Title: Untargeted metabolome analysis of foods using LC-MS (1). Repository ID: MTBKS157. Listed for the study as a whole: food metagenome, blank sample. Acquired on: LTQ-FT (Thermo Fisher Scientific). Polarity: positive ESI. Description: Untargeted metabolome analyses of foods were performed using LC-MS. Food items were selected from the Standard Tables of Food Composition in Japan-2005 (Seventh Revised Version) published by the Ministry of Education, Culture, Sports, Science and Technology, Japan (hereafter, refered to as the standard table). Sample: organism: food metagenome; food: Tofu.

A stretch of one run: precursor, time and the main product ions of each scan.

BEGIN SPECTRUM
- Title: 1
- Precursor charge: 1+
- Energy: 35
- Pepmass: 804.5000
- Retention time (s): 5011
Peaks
* 546.207 / 128
* 547.448 / 154
* 564.099 / 126
* 586.790 / 167
* 587.480 / 298
* 627.723 / 256
* 628.526 / 228
* 647.175 / 238
* 651.486 / 110
* 663.476 / 128
* 668.368 / 415
* 669.324 / 999
* 686.404 / 409
* 687.341 / 736
* 705.113 / 248
* 769.396 / 402
* 786.478 / 241
* 787.574 / 611
END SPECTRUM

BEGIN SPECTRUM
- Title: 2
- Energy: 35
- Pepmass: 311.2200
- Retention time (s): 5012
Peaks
* 181.019 / 23
* 182.939 / 27
* 194.986 / 32
* 225.199 / 29
* 239.203 / 25
* 251.190 / 21
* 253.220 / 101
* 265.149 / 37
* 275.231 / 90
* 293.147 / 999
END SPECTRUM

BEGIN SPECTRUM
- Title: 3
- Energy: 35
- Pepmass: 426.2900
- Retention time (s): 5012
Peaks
* 146.957 / 51
* 244.907 / 62
* 282.163 / 94
* 283.774 / 71
* 295.097 / 53
* 306.180 / 68
* 321.165 / 62
* 333.792 / 62
* 353.355 / 56
* 357.277 / 50
* 363.415 / 149
* 381.193 / 64
* 382.080 / 88
* 388.150 / 52
* 390.908 / 142
* 408.348 / 999
* 409.279 / 110
* 417.417 / 130
END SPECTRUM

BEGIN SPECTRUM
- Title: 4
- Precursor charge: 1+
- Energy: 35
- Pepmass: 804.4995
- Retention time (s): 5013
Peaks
* 463.339 / 73
* 527.261 / 54
* 545.435 / 63
* 546.366 / 189
* 563.311 / 93
* 586.441 / 763
* 627.506 / 115
* 646.090 / 71
* 650.587 / 95
* 662.458 / 54
* 663.495 / 82
* 668.506 / 974
* 686.356 / 999
* 707.540 / 57
* 750.147 / 71
* 768.477 / 417
* 786.319 / 842
* 787.367 / 99
END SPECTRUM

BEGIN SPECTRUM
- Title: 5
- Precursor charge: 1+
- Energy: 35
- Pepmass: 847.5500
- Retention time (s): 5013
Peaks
* 367.203 / 24
* 454.736 / 25
* 487.196 / 21
* 517.263 / 32
* 534.953 / 32
* 688.478 / 455
* 689.590 / 471
* 728.444 / 825
* 729.502 / 432
* 755.097 / 40
* 786.211 / 23
* 792.578 / 32
* 793.487 / 136
* 805.390 / 27
* 810.398 / 688
* 811.523 / 587
* 828.501 / 999
* 829.559 / 799
END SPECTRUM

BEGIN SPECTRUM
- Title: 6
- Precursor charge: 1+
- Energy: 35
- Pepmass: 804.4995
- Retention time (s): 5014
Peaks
* 327.187 / 224
* 430.651 / 70
* 489.918 / 206
* 568.370 / 164
* 586.564 / 475
* 587.327 / 156
* 610.538 / 91
* 628.134 / 253
* 651.184 / 342
* 669.610 / 124
* 673.423 / 190
* 683.113 / 95
* 687.579 / 999
* 713.419 / 75
* 720.886 / 75
* 725.345 / 220
* 768.446 / 114
* 787.503 / 451
END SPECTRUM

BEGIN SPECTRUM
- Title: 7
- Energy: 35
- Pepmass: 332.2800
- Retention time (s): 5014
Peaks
* 126.955 / 71
* 145.116 / 69
* 176.900 / 88
* 209.220 / 219
* 219.019 / 176
* 223.164 / 223
* 227.090 / 90
* 233.082 / 165
* 239.261 / 211
* 254.977 / 139
* 265.226 / 71
* 268.702 / 132
* 279.299 / 999
* 297.236 / 205
* 301.999 / 77
* 310.175 / 89
* 314.316 / 613
* 315.162 / 593
END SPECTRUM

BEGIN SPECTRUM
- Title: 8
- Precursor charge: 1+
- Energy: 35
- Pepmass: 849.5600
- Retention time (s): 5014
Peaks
* 309.024 / 98
* 386.271 / 114
* 548.898 / 180
* 689.565 / 80
* 690.443 / 104
* 691.416 / 42
* 714.247 / 75
* 730.383 / 68
* 787.316 / 54
* 790.241 / 91
* 810.678 / 106
* 812.656 / 458
* 813.447 / 139
* 820.541 / 39
* 830.732 / 741
* 831.464 / 999
* 832.377 / 105
* 838.957 / 42
END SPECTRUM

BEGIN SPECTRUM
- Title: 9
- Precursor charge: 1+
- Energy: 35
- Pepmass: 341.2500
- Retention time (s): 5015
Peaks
* 135.070 / 23
* 203.152 / 26
* 217.002 / 22
* 231.139 / 25
* 247.253 / 44
* 305.326 / 27
* 323.245 / 999
END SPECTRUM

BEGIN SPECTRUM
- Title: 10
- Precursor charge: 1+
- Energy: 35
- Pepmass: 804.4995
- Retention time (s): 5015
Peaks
* 351.429 / 41
* 545.438 / 118
* 546.439 / 253
* 563.284 / 51
* 572.482 / 46
* 586.420 / 647
* 627.496 / 63
* 628.493 / 55
* 645.230 / 88
* 646.118 / 53
* 650.583 / 120
* 663.369 / 95
* 668.457 / 972
* 686.427 / 999
* 704.547 / 102
* 750.419 / 92
* 768.537 / 286
* 786.470 / 406
END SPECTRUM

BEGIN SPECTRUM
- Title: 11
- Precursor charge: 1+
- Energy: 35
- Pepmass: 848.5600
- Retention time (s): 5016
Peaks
* 395.303 / 117
* 614.457 / 48
* 685.369 / 53
* 688.659 / 161
* 689.399 / 584
* 690.460 / 258
* 707.344 / 42
* 728.618 / 234
* 729.532 / 481
* 730.497 / 190
* 788.659 / 49
* 794.365 / 86
* 802.445 / 88
* 811.425 / 531
* 812.690 / 535
* 829.504 / 999
* 830.519 / 863
* 831.336 / 102
END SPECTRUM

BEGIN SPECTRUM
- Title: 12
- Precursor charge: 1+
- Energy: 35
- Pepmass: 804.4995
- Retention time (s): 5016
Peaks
* 464.360 / 91
* 546.317 / 137
* 547.398 / 231
* 586.635 / 292
* 587.460 / 616
* 628.679 / 108
* 646.358 / 102
* 651.046 / 112
* 668.447 / 362
* 669.537 / 648
* 686.453 / 269
* 687.458 / 999
* 705.260 / 199
* 751.575 / 128
* 769.571 / 233
* 786.284 / 141
* 787.489 / 763
* 788.468 / 199
END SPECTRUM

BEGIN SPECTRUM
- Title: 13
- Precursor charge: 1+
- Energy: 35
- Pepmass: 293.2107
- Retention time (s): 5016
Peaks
* 135.064 / 34
* 141.127 / 56
* 151.075 / 171
* 159.040 / 66
* 160.896 / 32
* 164.972 / 39
* 177.066 / 123
* 187.149 / 35
* 190.983 / 29
* 223.123 / 74
* 229.219 / 64
* 233.188 / 45
* 235.119 / 33
* 237.198 / 102
* 239.170 / 48
* 251.182 / 55
* 257.216 / 200
* 275.292 / 999
END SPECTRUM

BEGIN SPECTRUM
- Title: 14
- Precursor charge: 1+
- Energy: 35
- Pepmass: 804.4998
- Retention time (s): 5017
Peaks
* 463.514 / 42
* 545.450 / 81
* 546.411 / 219
* 563.463 / 134
* 568.480 / 50
* 586.458 / 820
* 627.387 / 66
* 628.336 / 64
* 645.408 / 144
* 650.392 / 71
* 663.134 / 39
* 668.480 / 905
* 686.386 / 999
* 704.165 / 92
* 750.529 / 124
* 768.415 / 304
* 785.889 / 86
* 786.541 / 394
END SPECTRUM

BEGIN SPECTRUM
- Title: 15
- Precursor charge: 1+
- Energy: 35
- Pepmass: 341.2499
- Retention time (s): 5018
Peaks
* 135.069 / 27
* 217.257 / 27
* 247.170 / 36
* 299.221 / 21
* 305.257 / 24
* 323.237 / 999
END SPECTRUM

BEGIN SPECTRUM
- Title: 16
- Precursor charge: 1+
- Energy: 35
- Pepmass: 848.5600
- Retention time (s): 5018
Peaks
* 380.428 / 45
* 473.750 / 59
* 514.540 / 67
* 675.930 / 68
* 689.336 / 653
* 690.374 / 125
* 717.155 / 44
* 729.423 / 716
* 730.469 / 493
* 748.749 / 42
* 770.946 / 64
* 793.782 / 130
* 811.663 / 341
* 812.576 / 478
* 813.315 / 74
* 829.478 / 912
* 830.519 / 999
* 831.373 / 104
END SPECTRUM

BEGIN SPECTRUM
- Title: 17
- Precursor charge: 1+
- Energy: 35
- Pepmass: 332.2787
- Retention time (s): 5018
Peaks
* 127.054 / 85
* 135.121 / 84
* 156.876 / 57
* 193.012 / 53
* 194.995 / 96
* 205.144 / 83
* 239.141 / 103
* 253.143 / 91
* 263.044 / 104
* 279.211 / 398
* 283.126 / 159
* 297.042 / 412
* 298.344 / 47
* 304.256 / 113
* 310.310 / 57
* 314.061 / 999
* 314.986 / 403
* 328.385 / 50
END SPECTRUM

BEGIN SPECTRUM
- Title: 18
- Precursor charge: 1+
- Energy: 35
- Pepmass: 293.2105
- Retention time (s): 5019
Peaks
* 141.133 / 31
* 151.147 / 203
* 159.031 / 50
* 167.040 / 28
* 177.070 / 146
* 178.976 / 42
* 187.122 / 21
* 193.067 / 25
* 223.173 / 120
* 235.129 / 63
* 237.152 / 101
* 239.144 / 51
* 249.172 / 31
* 251.223 / 56
* 257.270 / 178
* 275.199 / 999
* 284.345 / 23
END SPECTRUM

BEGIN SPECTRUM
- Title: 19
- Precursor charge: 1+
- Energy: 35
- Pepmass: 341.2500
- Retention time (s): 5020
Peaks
* 203.147 / 24
* 217.110 / 27
* 231.047 / 31
* 247.269 / 37
* 305.350 / 23
* 323.270 / 999
END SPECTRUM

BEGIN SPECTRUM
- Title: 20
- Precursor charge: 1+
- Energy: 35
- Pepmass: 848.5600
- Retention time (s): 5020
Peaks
* 334.152 / 34
* 672.196 / 33
* 689.458 / 284
* 690.579 / 101
* 712.567 / 50
* 724.620 / 60
* 728.577 / 146
* 729.441 / 497
* 730.654 / 143
* 748.257 / 30
* 793.770 / 46
* 794.618 / 48
* 811.540 / 519
* 812.470 / 227
* 813.567 / 29
* 829.526 / 999
* 830.444 / 968
* 831.484 / 199
END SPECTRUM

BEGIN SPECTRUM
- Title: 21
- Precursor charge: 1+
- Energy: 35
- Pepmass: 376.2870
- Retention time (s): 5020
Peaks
* 161.180 / 40
* 218.931 / 65
* 221.180 / 39
* 227.215 / 56
* 229.208 / 38
* 254.915 / 44
* 271.247 / 52
* 281.274 / 60
* 292.219 / 39
* 300.801 / 64
* 327.021 / 331
* 332.150 / 42
* 341.141 / 999
* 345.197 / 48
* 358.139 / 317
* 359.064 / 710
* 367.239 / 185
* 367.849 / 35
END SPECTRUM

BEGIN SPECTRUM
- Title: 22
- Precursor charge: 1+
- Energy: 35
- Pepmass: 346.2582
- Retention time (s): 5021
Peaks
* 161.175 / 354
* 168.954 / 217
* 182.955 / 123
* 189.145 / 271
* 211.153 / 130
* 234.975 / 112
* 251.187 / 261
* 253.177 / 261
* 271.222 / 105
* 279.333 / 460
* 293.214 / 158
* 297.047 / 342
* 310.088 / 581
* 310.826 / 431
* 328.117 / 999
* 328.983 / 719
* 337.173 / 135
* 337.775 / 128
END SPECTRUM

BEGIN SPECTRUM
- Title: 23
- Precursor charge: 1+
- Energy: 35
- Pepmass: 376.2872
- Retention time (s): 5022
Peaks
* 164.976 / 73
* 195.216 / 55
* 199.076 / 136
* 206.197 / 92
* 212.900 / 57
* 219.217 / 77
* 291.212 / 96
* 299.121 / 154
* 305.351 / 71
* 307.132 / 62
* 312.356 / 277
* 323.210 / 67
* 327.243 / 254
* 335.067 / 71
* 341.264 / 999
* 358.269 / 451
* 359.059 / 612
* 367.358 / 83
END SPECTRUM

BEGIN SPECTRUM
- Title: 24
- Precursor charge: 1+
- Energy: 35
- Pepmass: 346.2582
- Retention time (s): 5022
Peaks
* 133.063 / 179
* 139.169 / 156
* 141.007 / 227
* 147.071 / 151
* 195.237 / 178
* 199.104 / 232
* 207.039 / 172
* 235.258 / 230
* 250.286 / 151
* 251.057 / 171
* 269.165 / 292
* 275.189 / 165
* 279.156 / 375
* 310.769 / 572
* 314.934 / 348
* 328.250 / 999
* 329.242 / 911
* 337.236 / 143
END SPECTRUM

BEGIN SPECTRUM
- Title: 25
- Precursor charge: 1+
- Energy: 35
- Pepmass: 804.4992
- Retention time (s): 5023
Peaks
* 547.475 / 161
* 586.839 / 111
* 587.593 / 346
* 588.419 / 159
* 612.597 / 123
* 630.452 / 220
* 647.410 / 206
* 648.290 / 312
* 669.681 / 512
* 670.578 / 681
* 687.640 / 205
* 688.507 / 310
* 709.402 / 117
* 752.381 / 281
* 770.538 / 794
* 787.297 / 180
* 788.543 / 999
* 789.598 / 112
END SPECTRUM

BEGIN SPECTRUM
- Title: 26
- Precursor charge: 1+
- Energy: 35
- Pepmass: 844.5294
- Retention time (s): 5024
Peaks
* 688.178 / 89
* 688.782 / 123
* 728.487 / 604
* 746.653 / 47
* 792.529 / 117
* 802.701 / 29
* 810.467 / 537
* 828.489 / 999
END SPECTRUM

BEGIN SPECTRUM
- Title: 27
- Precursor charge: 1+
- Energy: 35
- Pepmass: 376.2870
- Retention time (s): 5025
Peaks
* 123.027 / 31
* 183.050 / 54
* 221.003 / 93
* 255.188 / 23
* 264.203 / 46
* 270.177 / 38
* 279.955 / 31
* 282.169 / 41
* 305.815 / 39
* 327.289 / 85
* 332.350 / 75
* 335.066 / 34
* 341.168 / 999
* 344.934 / 28
* 358.159 / 205
* 359.102 / 463
* 367.420 / 71
END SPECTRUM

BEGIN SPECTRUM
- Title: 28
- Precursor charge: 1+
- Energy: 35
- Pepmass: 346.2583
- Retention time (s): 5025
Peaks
* 123.025 / 160
* 134.920 / 100
* 154.902 / 142
* 187.140 / 93
* 195.147 / 109
* 197.251 / 156
* 209.190 / 97
* 223.185 / 128
* 233.275 / 145
* 242.123 / 110
* 275.263 / 537
* 279.133 / 523
* 293.205 / 139
* 297.343 / 77
* 300.065 / 114
* 303.343 / 148
* 328.018 / 999
* 329.061 / 302
END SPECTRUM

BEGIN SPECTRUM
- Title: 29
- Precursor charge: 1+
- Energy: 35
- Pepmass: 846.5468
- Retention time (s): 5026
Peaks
* 650.165 / 30
* 657.311 / 36
* 686.364 / 25
* 688.445 / 512
* 717.653 / 22
* 728.401 / 779
* 729.297 / 43
* 730.581 / 49
* 792.602 / 51
* 810.559 / 615
* 828.563 / 999
* 829.453 / 34
END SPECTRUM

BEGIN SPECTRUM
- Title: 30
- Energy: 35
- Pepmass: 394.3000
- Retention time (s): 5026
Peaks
* 128.028 / 53
* 195.148 / 151
* 251.071 / 57
* 255.231 / 73
* 261.271 / 67
* 269.137 / 51
* 270.968 / 173
* 320.130 / 93
* 327.148 / 202
* 334.210 / 98
* 341.354 / 403
* 342.172 / 103
* 348.060 / 163
* 352.144 / 140
* 376.223 / 999
* 377.341 / 377
* 379.368 / 86
* 385.235 / 123
END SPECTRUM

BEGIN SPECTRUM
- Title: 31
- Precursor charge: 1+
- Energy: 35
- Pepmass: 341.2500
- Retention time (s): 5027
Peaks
* 247.217 / 30
* 307.294 / 71
* 325.221 / 999
END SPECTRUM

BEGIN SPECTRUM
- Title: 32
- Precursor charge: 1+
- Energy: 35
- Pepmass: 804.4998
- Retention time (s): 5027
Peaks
* 529.378 / 178
* 547.322 / 152
* 586.615 / 98
* 587.329 / 291
* 588.416 / 132
* 628.837 / 110
* 630.466 / 539
* 648.308 / 304
* 652.441 / 146
* 669.490 / 185
* 670.467 / 524
* 687.604 / 340
* 688.490 / 393
* 751.259 / 135
* 752.458 / 456
* 770.303 / 999
* 787.840 / 465
* 788.497 / 825
END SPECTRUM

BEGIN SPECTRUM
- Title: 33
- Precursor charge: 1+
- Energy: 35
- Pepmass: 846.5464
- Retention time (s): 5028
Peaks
* 511.382 / 21
* 516.576 / 28
* 687.935 / 20
* 688.544 / 297
* 728.497 / 615
* 792.543 / 36
* 809.908 / 50
* 810.517 / 491
* 827.346 / 30
* 828.510 / 999
END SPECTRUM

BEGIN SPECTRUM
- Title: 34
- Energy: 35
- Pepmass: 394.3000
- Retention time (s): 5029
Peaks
* 150.014 / 272
* 243.023 / 143
* 257.151 / 146
* 270.779 / 533
* 285.319 / 188
* 295.355 / 242
* 323.346 / 495
* 334.324 / 149
* 341.284 / 515
* 345.170 / 242
* 349.286 / 154
* 351.390 / 141
* 353.253 / 157
* 358.796 / 327
* 363.427 / 213
* 376.099 / 999
* 377.384 / 961
* 385.368 / 387
END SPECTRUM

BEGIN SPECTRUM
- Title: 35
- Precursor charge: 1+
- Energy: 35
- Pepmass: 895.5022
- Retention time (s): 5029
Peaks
* 315.943 / 142
* 497.012 / 80
* 533.281 / 80
* 609.109 / 108
* 616.868 / 304
* 617.469 / 485
* 746.998 / 159
* 758.798 / 156
* 817.471 / 475
* 858.973 / 333
* 866.882 / 213
* 876.915 / 999
* 889.311 / 73
END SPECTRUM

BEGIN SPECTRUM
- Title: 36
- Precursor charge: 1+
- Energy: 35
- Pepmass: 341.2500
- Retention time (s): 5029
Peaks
* 247.127 / 26
* 301.194 / 21
* 307.358 / 45
* 325.303 / 999
END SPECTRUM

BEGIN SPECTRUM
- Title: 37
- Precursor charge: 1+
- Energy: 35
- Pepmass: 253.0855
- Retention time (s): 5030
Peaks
* 94.988 / 43
* 128.940 / 213
* 133.060 / 92
* 139.103 / 42
* 151.098 / 799
* 169.193 / 38
* 170.936 / 66
* 177.055 / 38
* 193.185 / 46
* 195.059 / 59
* 197.066 / 57
* 208.233 / 42
* 211.175 / 94
* 217.234 / 270
* 225.166 / 114
* 226.021 / 59
* 235.247 / 999
* 239.248 / 50
END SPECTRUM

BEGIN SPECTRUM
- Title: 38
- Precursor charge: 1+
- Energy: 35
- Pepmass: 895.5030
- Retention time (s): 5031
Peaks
* 496.381 / 229
* 565.868 / 282
* 627.361 / 71
* 631.773 / 76
* 635.646 / 112
* 681.633 / 155
* 717.155 / 55
* 725.372 / 171
* 733.730 / 57
* 765.709 / 181
* 803.531 / 129
* 816.509 / 118
* 817.509 / 113
* 848.150 / 81
* 849.019 / 202
* 863.696 / 454
* 873.627 / 192
* 877.546 / 999
END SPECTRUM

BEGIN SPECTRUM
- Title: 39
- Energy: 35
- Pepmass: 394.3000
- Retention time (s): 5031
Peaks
* 126.927 / 84
* 142.994 / 274
* 156.998 / 80
* 175.048 / 66
* 177.059 / 256
* 213.111 / 119
* 271.163 / 135
* 281.061 / 117
* 308.202 / 90
* 322.072 / 147
* 323.237 / 166
* 341.226 / 999
* 345.027 / 257
* 349.974 / 154
* 359.141 / 298
* 376.348 / 308
* 377.362 / 834
* 377.978 / 107
END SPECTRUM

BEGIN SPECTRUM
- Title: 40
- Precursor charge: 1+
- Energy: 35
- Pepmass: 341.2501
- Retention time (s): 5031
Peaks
* 247.288 / 24
* 283.279 / 22
* 293.856 / 21
* 307.322 / 71
* 325.239 / 999
END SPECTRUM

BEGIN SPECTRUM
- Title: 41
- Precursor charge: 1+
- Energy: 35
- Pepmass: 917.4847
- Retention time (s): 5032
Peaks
* 269.251 / 26
* 329.126 / 58
* 340.912 / 54
* 373.121 / 43
* 443.256 / 265
* 444.280 / 33
* 461.130 / 163
* 462.344 / 37
* 737.436 / 137
* 797.601 / 547
* 798.673 / 156
* 857.533 / 999
* 858.644 / 293
END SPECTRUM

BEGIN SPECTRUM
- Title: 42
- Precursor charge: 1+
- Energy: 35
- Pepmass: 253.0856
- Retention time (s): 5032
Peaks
* 78.897 / 83
* 94.890 / 79
* 106.874 / 150
* 129.030 / 148
* 151.033 / 782
* 155.099 / 128
* 161.105 / 276
* 165.201 / 202
* 179.139 / 278
* 207.144 / 231
* 211.247 / 293
* 217.277 / 412
* 223.973 / 152
* 225.208 / 399
* 232.018 / 131
* 235.190 / 999
* 238.100 / 535
* 253.090 / 539
END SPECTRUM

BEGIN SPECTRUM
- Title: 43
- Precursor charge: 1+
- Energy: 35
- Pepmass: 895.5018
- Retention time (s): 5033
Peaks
* 481.230 / 137
* 487.217 / 129
* 499.221 / 169
* 525.313 / 90
* 588.975 / 205
* 712.571 / 469
* 733.216 / 374
* 734.525 / 148
* 742.511 / 71
* 772.422 / 156
* 775.675 / 146
* 826.982 / 233
* 849.561 / 767
* 851.303 / 184
* 874.945 / 222
* 877.424 / 999
* 879.172 / 331
END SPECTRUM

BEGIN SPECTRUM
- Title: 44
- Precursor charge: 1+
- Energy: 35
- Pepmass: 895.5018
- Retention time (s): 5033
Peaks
* 394.430 / 999
* 487.484 / 158
* 567.323 / 628
* 622.456 / 253
* 631.510 / 350
* 650.364 / 229
* 690.037 / 130
* 698.241 / 324
* 746.437 / 412
* 818.609 / 473
* 837.935 / 176
* 842.304 / 148
* 853.659 / 627
* 858.198 / 267
* 860.306 / 536
* 878.241 / 657
* 879.567 / 354
END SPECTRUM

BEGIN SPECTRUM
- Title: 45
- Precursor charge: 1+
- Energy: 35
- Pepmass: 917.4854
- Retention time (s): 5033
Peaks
* 329.281 / 37
* 383.224 / 46
* 401.192 / 21
* 443.194 / 199
* 444.163 / 47
* 636.788 / 30
* 657.591 / 48
* 737.362 / 73
* 738.675 / 23
* 755.760 / 21
* 797.475 / 343
* 798.567 / 107
* 857.506 / 999
* 858.619 / 151
* 899.644 / 23
END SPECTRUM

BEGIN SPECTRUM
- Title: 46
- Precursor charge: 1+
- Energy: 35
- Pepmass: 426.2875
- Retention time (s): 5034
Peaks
* 171.095 / 54
* 200.950 / 52
* 209.153 / 75
* 298.084 / 88
* 320.794 / 87
* 332.064 / 58
* 340.355 / 63
* 352.107 / 69
* 356.231 / 114
* 365.273 / 75
* 377.139 / 191
* 379.190 / 89
* 384.924 / 70
* 390.420 / 136
* 395.229 / 66
* 408.252 / 999
* 409.277 / 112
* 410.972 / 77
END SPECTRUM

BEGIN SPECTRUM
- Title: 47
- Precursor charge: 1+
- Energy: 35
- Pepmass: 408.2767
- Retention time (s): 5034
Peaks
* 135.005 / 76
* 159.127 / 60
* 188.964 / 101
* 201.167 / 72
* 224.091 / 72
* 249.089 / 104
* 286.856 / 60
* 295.277 / 70
* 297.285 / 58
* 305.055 / 117
* 341.299 / 579
* 358.991 / 94
* 372.728 / 68
* 377.110 / 74
* 377.767 / 76
* 389.726 / 200
* 390.453 / 999
* 391.362 / 180
END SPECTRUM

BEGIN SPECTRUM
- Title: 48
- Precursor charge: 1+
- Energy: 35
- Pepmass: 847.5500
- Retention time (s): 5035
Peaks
* 499.430 / 21
* 517.463 / 28
* 571.247 / 38
* 688.403 / 361
* 689.414 / 92
* 693.560 / 31
* 700.585 / 23
* 707.546 / 58
* 728.367 / 782
* 729.527 / 465
* 793.743 / 71
* 807.315 / 57
* 810.406 / 383
* 811.514 / 643
* 812.247 / 28
* 828.475 / 999
* 829.557 / 671
* 832.234 / 39
END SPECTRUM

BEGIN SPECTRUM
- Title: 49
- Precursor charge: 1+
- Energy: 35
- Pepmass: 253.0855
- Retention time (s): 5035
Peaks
* 94.855 / 108
* 138.964 / 63
* 147.170 / 60
* 150.990 / 848
* 161.034 / 66
* 169.212 / 67
* 183.153 / 89
* 189.211 / 87
* 197.024 / 169
* 207.141 / 82
* 211.233 / 128
* 216.988 / 311
* 225.121 / 244
* 231.840 / 69
* 234.162 / 107
* 235.216 / 999
* 238.130 / 236
* 240.848 / 110
END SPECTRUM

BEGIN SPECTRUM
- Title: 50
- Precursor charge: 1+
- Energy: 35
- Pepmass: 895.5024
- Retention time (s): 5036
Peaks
* 440.061 / 462
* 571.835 / 210
* 583.664 / 379
* 817.891 / 900
* 821.782 / 664
* 839.050 / 999
END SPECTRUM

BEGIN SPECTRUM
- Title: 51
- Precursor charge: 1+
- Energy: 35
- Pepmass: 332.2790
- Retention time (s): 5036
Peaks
* 123.147 / 258
* 156.911 / 101
* 163.177 / 252
* 173.025 / 292
* 177.215 / 122
* 181.097 / 88
* 185.057 / 130
* 209.114 / 355
* 223.178 / 279
* 246.227 / 105
* 282.162 / 113
* 283.232 / 217
* 291.154 / 358
* 296.994 / 264
* 301.356 / 142
* 310.944 / 187
* 314.001 / 999
* 315.173 / 626
END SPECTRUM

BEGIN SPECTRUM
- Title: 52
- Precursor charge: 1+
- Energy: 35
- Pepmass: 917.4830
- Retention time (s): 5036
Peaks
* 329.156 / 81
* 341.211 / 23
* 383.210 / 35
* 443.230 / 309
* 461.264 / 182
* 629.742 / 35
* 657.470 / 31
* 695.407 / 24
* 737.526 / 169
* 738.398 / 48
* 797.506 / 465
* 798.593 / 70
* 857.591 / 999
* 858.694 / 228
* 899.692 / 47
END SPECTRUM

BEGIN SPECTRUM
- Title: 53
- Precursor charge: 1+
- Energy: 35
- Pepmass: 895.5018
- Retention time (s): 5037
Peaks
* 335.220 / 172
* 403.213 / 319
* 458.274 / 454
* 536.572 / 171
* 582.681 / 591
* 583.350 / 330
* 618.386 / 183
* 682.712 / 457
* 701.222 / 393
* 778.659 / 356
* 781.033 / 679
* 801.328 / 392
* 804.625 / 217
* 824.212 / 494
* 839.448 / 261
* 859.938 / 999
* 870.267 / 178
* 878.108 / 393
END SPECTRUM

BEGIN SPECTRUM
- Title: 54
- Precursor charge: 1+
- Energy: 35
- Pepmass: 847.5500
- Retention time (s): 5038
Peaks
* 549.007 / 57
* 552.369 / 80
* 571.236 / 62
* 627.297 / 42
* 688.513 / 425
* 689.402 / 135
* 728.465 / 986
* 729.531 / 477
* 731.408 / 35
* 792.443 / 126
* 793.457 / 100
* 810.523 / 723
* 811.482 / 972
* 828.481 / 999
* 829.701 / 756
* 845.830 / 21
END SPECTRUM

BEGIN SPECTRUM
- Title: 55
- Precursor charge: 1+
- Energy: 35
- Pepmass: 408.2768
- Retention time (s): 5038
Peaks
* 121.002 / 99
* 172.957 / 124
* 175.055 / 72
* 187.191 / 79
* 257.089 / 93
* 265.045 / 156
* 269.195 / 74
* 285.259 / 106
* 286.897 / 258
* 323.352 / 435
* 337.375 / 118
* 341.309 / 720
* 359.389 / 206
* 362.246 / 234
* 367.154 / 95
* 372.863 / 263
* 390.387 / 999
* 391.165 / 293
END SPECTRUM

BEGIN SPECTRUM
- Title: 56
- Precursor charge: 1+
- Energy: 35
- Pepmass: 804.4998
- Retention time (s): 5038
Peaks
* 507.595 / 75
* 546.517 / 75
* 547.633 / 68
* 612.583 / 116
* 626.208 / 72
* 629.374 / 101
* 630.252 / 454
* 647.434 / 109
* 648.460 / 145
* 669.684 / 110
* 670.407 / 250
* 688.054 / 165
* 688.756 / 92
* 752.446 / 510
* 769.976 / 93
* 770.592 / 419
* 788.358 / 999
* 789.270 / 83
END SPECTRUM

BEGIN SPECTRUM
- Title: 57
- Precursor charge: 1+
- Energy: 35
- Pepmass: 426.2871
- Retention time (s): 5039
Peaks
* 141.075 / 83
* 214.084 / 111
* 240.023 / 91
* 255.900 / 65
* 295.086 / 75
* 311.886 / 77
* 331.793 / 96
* 352.898 / 86
* 355.349 / 75
* 366.209 / 150
* 377.270 / 115
* 380.401 / 122
* 389.152 / 116
* 389.927 / 192
* 390.736 / 128
* 391.418 / 70
* 408.232 / 999
* 409.261 / 376
END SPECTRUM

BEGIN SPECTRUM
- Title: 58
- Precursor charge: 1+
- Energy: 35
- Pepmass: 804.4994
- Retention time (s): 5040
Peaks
* 463.502 / 65
* 505.361 / 82
* 545.443 / 73
* 546.416 / 174
* 586.386 / 501
* 627.383 / 191
* 645.569 / 141
* 646.514 / 121
* 650.508 / 254
* 654.440 / 222
* 668.487 / 999
* 686.415 / 950
* 733.919 / 63
* 750.468 / 278
* 768.205 / 496
* 785.979 / 308
* 786.585 / 790
* 787.296 / 131
END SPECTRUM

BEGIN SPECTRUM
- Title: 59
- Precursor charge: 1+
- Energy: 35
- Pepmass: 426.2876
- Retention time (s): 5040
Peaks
* 229.108 / 97
* 309.904 / 90
* 312.244 / 128
* 326.149 / 46
* 329.391 / 91
* 339.259 / 95
* 351.189 / 77
* 352.079 / 49
* 357.298 / 44
* 366.363 / 224
* 373.240 / 51
* 377.177 / 199
* 383.038 / 67
* 394.723 / 124
* 408.143 / 999
* 409.267 / 242
* 411.241 / 124
* 416.974 / 61
END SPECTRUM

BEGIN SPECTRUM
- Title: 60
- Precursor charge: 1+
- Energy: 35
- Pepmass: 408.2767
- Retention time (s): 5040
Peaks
* 121.054 / 152
* 138.894 / 67
* 171.035 / 58
* 182.908 / 165
* 190.916 / 54
* 243.202 / 68
* 257.011 / 80
* 286.901 / 67
* 323.170 / 156
* 327.321 / 54
* 341.357 / 999
* 348.273 / 61
* 358.970 / 104
* 361.965 / 91
* 367.078 / 64
* 373.166 / 91
* 376.693 / 103
* 391.210 / 320
END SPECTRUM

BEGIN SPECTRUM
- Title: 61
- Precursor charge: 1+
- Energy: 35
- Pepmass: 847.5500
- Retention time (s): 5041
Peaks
* 459.286 / 32
* 477.085 / 33
* 502.478 / 33
* 633.351 / 37
* 665.464 / 31
* 688.497 / 445
* 689.629 / 288
* 728.492 / 507
* 729.483 / 462
* 746.701 / 32
* 770.787 / 98
* 788.626 / 31
* 792.676 / 140
* 793.707 / 45
* 810.556 / 271
* 811.470 / 576
* 828.545 / 609
* 829.573 / 999
END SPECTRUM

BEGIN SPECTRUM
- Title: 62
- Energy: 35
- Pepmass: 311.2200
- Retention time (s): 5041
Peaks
* 139.084 / 20
* 180.941 / 23
* 182.023 / 23
* 195.153 / 32
* 223.188 / 22
* 225.182 / 51
* 235.139 / 34
* 239.142 / 25
* 253.130 / 73
* 265.056 / 23
* 269.310 / 28
* 275.336 / 158
* 293.159 / 999
END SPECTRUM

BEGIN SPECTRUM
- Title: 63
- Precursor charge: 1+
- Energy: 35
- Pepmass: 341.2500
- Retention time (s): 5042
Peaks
* 135.017 / 32
* 149.028 / 27
* 210.972 / 24
* 217.147 / 52
* 247.207 / 69
* 305.312 / 26
* 323.337 / 999
END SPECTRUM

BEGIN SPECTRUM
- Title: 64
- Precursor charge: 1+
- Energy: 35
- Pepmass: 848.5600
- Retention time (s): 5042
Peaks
* 256.980 / 81
* 505.333 / 224
* 510.942 / 81
* 595.283 / 117
* 686.344 / 198
* 688.673 / 86
* 689.471 / 368
* 690.503 / 93
* 729.382 / 192
* 730.353 / 350
* 793.655 / 109
* 794.507 / 110
* 811.012 / 415
* 811.669 / 345
* 812.664 / 808
* 829.107 / 100
* 830.466 / 999
* 831.267 / 246
END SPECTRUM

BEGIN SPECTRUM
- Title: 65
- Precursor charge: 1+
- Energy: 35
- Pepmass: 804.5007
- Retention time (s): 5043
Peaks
* 586.445 / 669
* 628.435 / 254
* 645.633 / 396
* 646.461 / 164
* 648.691 / 128
* 650.211 / 197
* 654.573 / 517
* 663.378 / 151
* 668.344 / 974
* 686.393 / 712
* 725.163 / 111
* 732.334 / 153
* 750.400 / 131
* 751.166 / 176
* 767.904 / 200
* 768.663 / 247
* 786.205 / 999
* 787.253 / 523
END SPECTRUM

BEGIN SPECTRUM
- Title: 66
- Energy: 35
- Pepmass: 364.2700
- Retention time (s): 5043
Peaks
* 120.951 / 201
* 149.041 / 438
* 150.897 / 213
* 160.870 / 224
* 169.115 / 155
* 175.167 / 170
* 178.780 / 218
* 203.020 / 182
* 211.229 / 132
* 230.234 / 267
* 294.301 / 407
* 301.145 / 125
* 310.969 / 190
* 323.115 / 354
* 328.722 / 325
* 329.330 / 254
* 346.286 / 999
* 347.075 / 253
END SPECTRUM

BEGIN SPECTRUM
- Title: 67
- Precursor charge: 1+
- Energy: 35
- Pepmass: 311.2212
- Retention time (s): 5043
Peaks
* 167.093 / 22
* 225.014 / 20
* 252.921 / 54
* 265.137 / 53
* 267.113 / 25
* 275.252 / 111
* 293.281 / 999
END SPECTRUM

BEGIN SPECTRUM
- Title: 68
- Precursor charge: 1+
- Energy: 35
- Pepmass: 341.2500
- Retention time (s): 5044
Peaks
* 121.063 / 21
* 135.064 / 36
* 149.094 / 22
* 217.163 / 46
* 231.052 / 40
* 247.244 / 42
* 305.304 / 46
* 323.260 / 999
END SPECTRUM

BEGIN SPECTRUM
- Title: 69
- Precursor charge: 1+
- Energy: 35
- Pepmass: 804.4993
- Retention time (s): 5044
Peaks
* 531.443 / 85
* 545.449 / 176
* 546.271 / 164
* 586.362 / 634
* 627.527 / 189
* 628.326 / 104
* 645.561 / 158
* 654.362 / 356
* 663.335 / 129
* 664.402 / 107
* 668.370 / 860
* 672.344 / 226
* 683.647 / 90
* 686.573 / 938
* 750.600 / 175
* 768.530 / 885
* 786.347 / 999
* 787.315 / 195
END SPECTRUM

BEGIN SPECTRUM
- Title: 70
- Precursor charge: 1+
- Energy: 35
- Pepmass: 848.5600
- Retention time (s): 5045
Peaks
* 402.305 / 191
* 620.225 / 70
* 689.355 / 482
* 690.378 / 153
* 712.401 / 186
* 725.627 / 41
* 728.757 / 65
* 729.746 / 138
* 730.587 / 59
* 748.318 / 90
* 793.564 / 155
* 794.536 / 218
* 811.450 / 331
* 812.654 / 566
* 825.961 / 126
* 829.194 / 275
* 830.349 / 999
* 831.464 / 221
END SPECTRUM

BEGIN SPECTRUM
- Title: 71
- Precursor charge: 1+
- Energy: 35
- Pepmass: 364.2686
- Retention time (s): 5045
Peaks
* 121.055 / 128
* 201.149 / 219
* 205.154 / 166
* 225.012 / 151
* 259.969 / 334
* 261.252 / 149
* 273.960 / 307
* 275.286 / 155
* 287.007 / 288
* 319.349 / 228
* 323.919 / 117
* 328.265 / 157
* 329.030 / 301
* 331.172 / 136
* 333.019 / 316
* 345.980 / 999
* 346.712 / 977
* 356.075 / 226
END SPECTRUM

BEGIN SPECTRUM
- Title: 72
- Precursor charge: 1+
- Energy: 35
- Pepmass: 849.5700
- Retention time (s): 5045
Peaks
* 312.336 / 90
* 585.392 / 148
* 689.794 / 136
* 791.978 / 174
* 812.944 / 999
* 813.603 / 147
* 829.525 / 314
* 830.592 / 457
* 831.367 / 352
END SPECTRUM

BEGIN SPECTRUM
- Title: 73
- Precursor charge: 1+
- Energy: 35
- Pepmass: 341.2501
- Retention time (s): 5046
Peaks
* 120.994 / 25
* 149.137 / 22
* 217.175 / 68
* 247.282 / 50
* 299.153 / 29
* 323.293 / 999
END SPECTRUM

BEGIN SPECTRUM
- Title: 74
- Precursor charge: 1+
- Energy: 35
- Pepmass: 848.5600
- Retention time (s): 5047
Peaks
* 565.312 / 74
* 689.292 / 103
* 690.568 / 246
* 694.325 / 66
* 729.536 / 542
* 730.501 / 105
* 744.681 / 70
* 746.638 / 75
* 752.113 / 70
* 771.131 / 67
* 775.637 / 72
* 781.448 / 96
* 793.865 / 127
* 811.751 / 516
* 812.586 / 352
* 829.576 / 759
* 830.618 / 999
* 831.656 / 188
END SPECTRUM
